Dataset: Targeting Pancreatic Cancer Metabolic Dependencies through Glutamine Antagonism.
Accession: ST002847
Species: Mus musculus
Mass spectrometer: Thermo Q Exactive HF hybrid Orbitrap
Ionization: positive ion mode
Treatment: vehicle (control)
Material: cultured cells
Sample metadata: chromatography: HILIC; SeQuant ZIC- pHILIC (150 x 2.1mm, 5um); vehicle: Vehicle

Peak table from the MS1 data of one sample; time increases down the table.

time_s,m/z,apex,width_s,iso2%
573,237.9107,5.2e4,63,-
573,155.0705,4.6e4,9,-
573,371.3144,4.3e4,37,-
573,127.0888,3.8e4,20,-
574,130.2131,2.0e5,13,-
574,121.8831,1.5e5,7,-
574,130.4824,1.2e5,8,-
574,124.0851,1.1e5,16,-
574,204.0629,1.0e5,12,-
574,100.0760,8.9e4,18,-
574,177.0871,7.8e4,15,-
574,73.0890,5.7e4,22,-
574,487.4551,4.6e4,25,-
574,126.0729,4.4e4,5,-
576,118.0653,2.1e5,17,-
576,144.0962,1.3e5,20,-
576,170.0924,1.1e5,18,-
576,211.9829,6.2e4,32,-
576,137.0598,5.8e4,8,-
576,313.1750,4.1e4,8,-
577,121.9291,1.8e5,18,-
577,78.0314,1.8e5,15,-
577,121.9056,1.7e5,8,-
577,252.0945,7.6e4,14,-
577,182.0361,5.0e4,16,-
577,129.0648,4.0e4,25,-
578,134.0811,2.3e5,17,-
578,130.1056,2.2e5,27,-
578,487.6260,1.1e5,5,-
578,192.0869,1.1e5,15,-
578,130.1267,5.7e4,15,-
578,260.1960,5.6e4,19,-
578,131.1899,5.4e4,19,-
578,171.1379,5.0e4,50,-
578,120.0657,5.0e4,39,-
578,130.1993,4.2e4,10,-
578,126.1027,4.2e4,28,-
578,130.0550,3.8e4,16,-
578,283.0533,3.6e4,22,-
579,212.0385,2.2e5,22,-
579,173.0814,1.3e5,18,-
579,130.1765,1.1e5,21,-
579,78.0100,7.2e4,8,-
579,252.0484,5.8e4,57,-
579,229.0790,5.7e4,19,-
579,193.0947,4.9e4,63,-
579,121.9217,4.9e4,39,-
579,129.0924,4.8e4,5,-
579,237.1085,4.7e4,25,-
579,121.8986,4.4e4,10,-
579,130.1965,4.4e4,29,-
579,130.1927,3.7e4,16,-
579,212.1265,3.7e4,18,-
579,137.0598,3.5e4,9,-
581,72.0815,1.2e5,6,-
581,211.3651,5.5e4,31,-
581,162.0761,5.1e4,9,-
581,212.8284,4.6e4,10,-
581,128.0709,4.0e4,18,-
581,92.1107,3.9e4,20,-
581,173.1646,3.6e4,16,-
581,78.0447,3.5e4,8,-
582,248.1234,1.0e5,18,-
582,160.1328,5.3e4,9,-
582,127.0729,4.4e4,22,-
582,236.0806,4.3e4,63,-
583,130.2130,1.6e5,10,-
583,207.0973,1.4e5,27,-
583,78.0322,1.2e5,17,-
583,446.1666,9.3e4,50,-
583,222.0968,4.4e4,15,-
583,160.1808,3.6e4,28,-
584,244.0786,2.2e5,19,-
584,121.9071,1.9e5,10,-
584,121.9294,1.5e5,9,-
584,78.0205,1.1e5,11,-
584,177.0871,5.9e4,11,-
584,455.1651,5.4e4,11,-
584,121.8628,5.2e4,26,-
584,121.9514,5.0e4,16,-
584,198.0885,4.0e4,10,-
586,78.0318,1.3e5,13,-
586,138.0550,1.3e5,24,-
586,402.1427,1.0e5,29,-
586,186.0760,1.0e5,25,-
586,160.1333,6.2e4,6,-
586,130.2184,5.0e4,27,-
586,144.0656,4.1e4,27,-
586,111.0555,3.8e4,53,-
587,247.1283,6.5e4,15,-
587,130.1898,5.6e4,16,-
587,212.0327,5.5e4,39,-
588,243.1082,1.9e5,19,-
588,212.0338,6.2e4,19,-
588,124.0871,5.7e4,57,-
588,194.1174,5.2e4,73,-
588,233.0626,5.2e4,13,-
588,178.0401,4.4e4,20,-
588,77.9970,3.9e4,23,-
590,121.9079,1.1e5,6,-
590,384.1786,6.0e4,17,-
590,371.1116,5.2e4,15,-
590,174.0331,4.5e4,27,-
590,212.2067,4.4e4,24,-
591,78.0327,7.3e4,8,-
591,142.0863,3.9e4,24,-
592,291.0688,1.2e5,9,-
593,282.1189,2.4e5,22,-
593,123.0555,1.1e5,27,-
593,130.4824,4.2e4,13,-
593,277.0883,3.6e4,11,-
595,212.0400,1.4e5,13,-
595,215.1748,4.6e4,13,-
595,130.0683,3.8e4,9,-
597,143.0814,3.7e4,15,-
597,88.0221,3.5e4,15,-
599,128.9538,1.8e5,40,-
599,407.1094,7.1e4,13,-
599,121.8856,7.0e4,4,-
600,136.0617,2.1e5,24,-
600,130.1316,1.2e5,8,-
600,121.9302,5.6e4,6,-
601,78.0091,6.0e4,15,-
602,212.1511,1.8e5,24,-
602,88.0762,1.2e5,17,-
604,291.0205,5.1e4,13,-
604,204.0978,4.0e4,8,-
605,269.0388,1.4e5,13,-
605,559.1562,3.5e4,15,-
606,212.1518,1.5e5,4,-
606,72.0815,1.1e5,46,-
606,102.0553,7.7e4,13,-
606,78.0313,6.0e4,9,-
606,210.0175,5.2e4,14,-
606,211.9843,3.7e4,9,-
607,74.0244,8.6e4,12,-
607,75.0270,6.1e4,12,-
609,348.0692,1.7e5,15,-
609,88.0762,1.0e5,37,-
609,172.0670,7.8e4,13,-
609,162.0761,5.7e4,14,-
609,204.0089,5.3e4,10,-
609,332.0743,4.3e4,17,-
609,246.1806,3.7e4,15,-
609,109.0813,3.6e4,14,-
610,186.0761,4.2e4,33,-
611,322.1058,7.6e4,16,-
611,121.9299,6.1e4,8,-
613,617.2178,9.6e4,16,-
613,222.0971,6.8e4,16,-
613,212.8272,3.6e4,20,-
614,212.1517,1.6e5,6,-
614,219.0974,1.1e5,13,-
614,147.0763,1.0e5,17,-
614,100.0760,6.5e4,20,-
614,384.1486,6.4e4,17,-
614,147.9836,6.3e4,35,-
614,422.1045,5.3e4,14,-
614,169.0584,4.1e4,17,-
614,229.1914,3.8e4,20,-
614,389.1027,3.6e4,20,-
615,222.9976,2.1e5,12,-
615,98.9846,1.6e5,23,-
615,145.9854,1.4e5,56,-
615,244.9795,5.5e4,10,-
615,151.0294,5.3e4,16,-
615,405.1980,5.0e4,72,-
615,199.1805,4.9e4,32,-
615,226.0793,4.5e4,21,-
615,101.0171,3.7e4,14,-
615,434.0840,3.6e4,12,-
616,140.9946,3.7e4,12,-
618,212.1495,1.2e5,5,-
618,256.0897,4.5e4,28,-
619,275.1344,1.6e5,13,-
619,204.0980,1.3e5,19,-
619,163.0713,1.3e5,21,-
619,349.1166,1.2e5,27,-
619,234.1076,1.0e5,19,-
619,185.0533,7.4e4,16,-
619,416.1549,6.2e4,14,-
619,227.0497,5.1e4,12,-
619,487.6384,3.9e4,24,-
620,187.0713,6.9e4,18,-
620,186.0873,5.9e4,14,-
620,121.9300,5.8e4,14,-
622,309.0411,1.7e5,17,-
622,78.0207,4.7e4,16,-
622,100.1124,3.9e4,88,-
622,190.1074,3.8e4,53,-
623,121.8857,6.2e4,16,-
623,78.0322,6.0e4,23,-
623,78.0213,5.0e4,25,-
623,308.0448,3.6e4,16,-
625,121.9079,7.1e4,14,-
629,362.1006,1.3e5,10,-
629,69.0342,1.1e5,11,-
629,292.0350,9.1e4,11,-
629,233.0630,8.5e4,22,-
629,168.0768,7.7e4,14,-
629,221.0419,7.1e4,15,-
629,198.0551,7.0e4,13,-
629,194.0480,6.4e4,13,-
629,78.0325,6.1e4,15,-
629,121.9304,5.7e4,7,-
629,198.1237,4.2e4,59,-
629,212.1266,4.2e4,33,-
629,142.0862,3.9e4,31,-
629,283.1005,3.8e4,12,-
630,129.0547,2.5e5,11,-
630,185.1648,1.7e5,29,-
630,165.0757,1.7e5,11,-
630,230.1132,1.7e5,14,-
630,111.0443,1.3e5,13,-
630,147.0651,1.2e5,11,-
630,83.0498,1.1e5,14,-
630,239.1386,8.5e4,40,-
630,226.1797,7.6e4,77,-
630,211.9833,6.1e4,80,-
630,85.0290,6.0e4,14,-
630,78.0099,5.8e4,10,-
630,263.0729,5.1e4,11,-
630,787.6663,4.9e4,15,-
630,193.1336,4.2e4,51,-
630,314.0835,4.0e4,11,-
632,332.0943,2.3e5,7,-
632,304.0857,1.7e5,8,-
632,287.0593,1.6e5,10,-
632,121.9090,7.0e4,9,-
632,212.2058,6.2e4,24,-
632,78.0333,6.0e4,9,-
632,251.0385,5.1e4,7,-
632,211.1563,4.7e4,13,-
632,99.0444,3.6e4,15,-
633,212.0391,2.4e5,20,6
633,380.1110,8.0e4,11,-
633,215.0628,7.9e4,13,-
633,211.4253,5.4e4,43,-
633,211.1548,5.1e4,17,-
633,148.0603,4.4e4,11,-
633,303.0894,3.7e4,9,-
633,286.0630,3.6e4,7,-
634,80.9485,1.2e5,27,-
634,114.0551,5.9e4,17,-
634,82.9455,4.7e4,24,-
634,212.7677,4.6e4,25,-
634,121.0285,4.5e4,14,-
634,174.0872,4.3e4,16,-
634,178.0710,3.4e4,13,-
636,308.0901,1.3e5,21,-
636,333.0851,5.9e4,11,-
636,260.1709,4.9e4,18,-
636,247.1285,4.9e4,17,-
636,210.0976,4.3e4,15,-
637,132.0656,6.5e4,15,-
640,78.0330,6.4e4,7,-
640,211.9840,5.5e4,17,-
640,175.0714,4.2e4,13,-
640,323.1685,3.7e4,17,-
642,939.0738,3.8e4,11,-
644,389.0556,5.8e4,8,-
644,938.8256,4.7e4,7,-
644,487.6394,4.2e4,7,-
644,250.0850,3.8e4,13,-
644,136.0215,3.5e4,14,-
646,336.0522,1.8e5,13,-
646,179.0404,1.7e5,13,-
646,177.0433,1.5e5,13,-
646,342.0432,1.5e5,13,-
646,285.0456,1.2e5,7,-
646,450.0462,7.4e4,9,-
646,252.1439,5.9e4,15,-
646,503.0502,5.2e4,7,-
646,212.8283,5.0e4,20,-
646,223.0811,4.4e4,15,-
646,313.9824,4.1e4,14,-
646,219.0975,3.7e4,15,-
647,212.1503,2.1e5,25,-
647,717.0588,1.9e5,11,-
647,709.0707,1.8e5,11,-
647,499.0548,1.6e5,8,-
647,448.0496,1.5e5,8,-
647,391.0517,1.4e5,11,-
647,393.0489,1.4e5,13,-
647,259.3782,1.4e5,12,-
647,497.0586,1.3e5,10,-
647,113.1074,1.1e5,25,-
647,501.0521,9.9e4,10,-
647,283.0485,9.5e4,8,-
647,302.0705,7.2e4,8,-
647,395.0462,6.9e4,11,-
647,181.0375,6.3e4,8,-
647,552.0581,3.9e4,8,-
648,78.0246,1.6e5,9,-
648,719.0561,1.0e5,10,-
648,97.0288,8.5e4,14,-
648,378.0546,7.1e4,6,-
648,163.1329,7.0e4,59,-
648,220.0924,5.5e4,11,-
650,121.9355,2.1e5,6,-
650,212.0378,1.6e5,26,-
650,259.0360,1.2e5,13,-
650,442.0575,1.1e5,11,-
650,518.0369,8.9e4,9,-
650,121.9240,8.3e4,22,-
652,121.9126,2.3e5,18,-
652,439.0634,1.9e5,9,-
652,78.0349,1.7e5,18,-
652,121.9162,1.5e5,13,-
652,330.1383,1.4e5,17,-
652,78.0367,1.4e5,18,-
652,78.0282,1.3e5,22,-
652,744.5897,1.3e5,11,-
652,487.8303,1.0e5,19,-
652,78.0142,1.0e5,18,-
652,121.8921,1.0e5,16,-
652,121.8837,1.0e5,18,-
652,748.6154,9.5e4,27,-
652,121.9285,9.4e4,16,-
652,78.0155,9.3e4,19,-
652,121.9566,9.0e4,17,-
652,140.0107,8.3e4,9,-
652,422.0498,7.8e4,9,-
652,414.0637,7.2e4,11,-
653,78.0454,2.4e5,16,-
653,256.8480,2.3e5,15,-
653,259.3810,2.2e5,14,-
653,240.0994,1.6e5,8,-
653,166.0623,1.5e5,12,-
653,132.1309,1.5e5,20,-
653,121.9178,1.4e5,14,-
653,182.1901,1.3e5,26,-
653,121.9047,1.3e5,16,-
653,78.0379,1.2e5,11,-
653,78.0252,1.1e5,22,-
653,78.0200,1.1e5,10,-
653,78.0415,9.2e4,8,-
653,446.1584,8.8e4,10,-
653,121.9408,6.9e4,20,-
653,77.9957,6.6e4,20,-
655,258.0445,2.1e5,8,-
655,121.9547,1.7e5,14,-
655,71.0735,1.7e5,11,-
655,258.0283,1.7e5,11,-
655,258.1781,1.6e5,12,-
655,78.0004,1.6e5,12,-
655,78.0461,1.5e5,16,-
655,258.1625,1.4e5,12,-
655,258.4042,1.3e5,15,-
655,78.0401,1.3e5,16,-
655,78.0259,1.3e5,23,-
655,78.0087,1.3e5,13,-
655,257.4268,1.2e5,15,-
655,77.9889,1.1e5,19,-
655,78.0138,1.1e5,19,-
655,78.0303,1.1e5,14,-
655,78.0309,1.1e5,11,-
655,121.9424,1.1e5,18,-
655,258.2084,1.1e5,11,-
655,71.0729,1.0e5,11,-
655,258.7950,1.0e5,10,-
655,121.9387,9.7e4,16,-
655,121.9057,9.5e4,19,-
655,121.8934,9.4e4,19,-
655,487.4705,9.4e4,15,-
655,121.9027,8.6e4,17,-
655,78.0271,8.5e4,20,-
655,78.0080,8.3e4,18,-
655,121.9265,8.3e4,20,-
655,77.9972,7.3e4,18,-
655,127.0501,6.4e4,24,-
655,105.2248,4.5e4,11,-
656,121.8861,2.4e5,7,-
656,121.8656,1.6e5,17,-
656,78.0099,1.5e5,24,-
656,421.1304,1.5e5,10,-
656,137.0456,1.4e5,38,-
656,77.9994,1.4e5,23,-
656,257.9481,1.3e5,11,-
656,78.0053,1.0e5,9,-
656,78.0163,9.9e4,14,-
656,121.8672,9.1e4,12,-
656,151.0612,8.9e4,18,-
656,121.8433,8.3e4,20,-
656,93.7588,8.1e4,16,-
656,420.3309,7.7e4,11,-
656,365.2060,7.7e4,131,-
656,216.7289,7.3e4,14,-
656,77.9772,7.0e4,18,-
656,775.6377,6.9e4,17,-
656,104.6349,5.6e4,14,-
658,121.9076,2.1e5,9,-
658,77.9999,1.9e5,16,-
658,72.0560,1.9e5,11,-
658,78.0440,1.8e5,13,-
658,78.0447,1.7e5,20,-
658,132.0963,1.6e5,12,-
658,345.0770,1.5e5,24,-
658,77.9983,1.2e5,16,-
658,121.8820,1.1e5,19,-
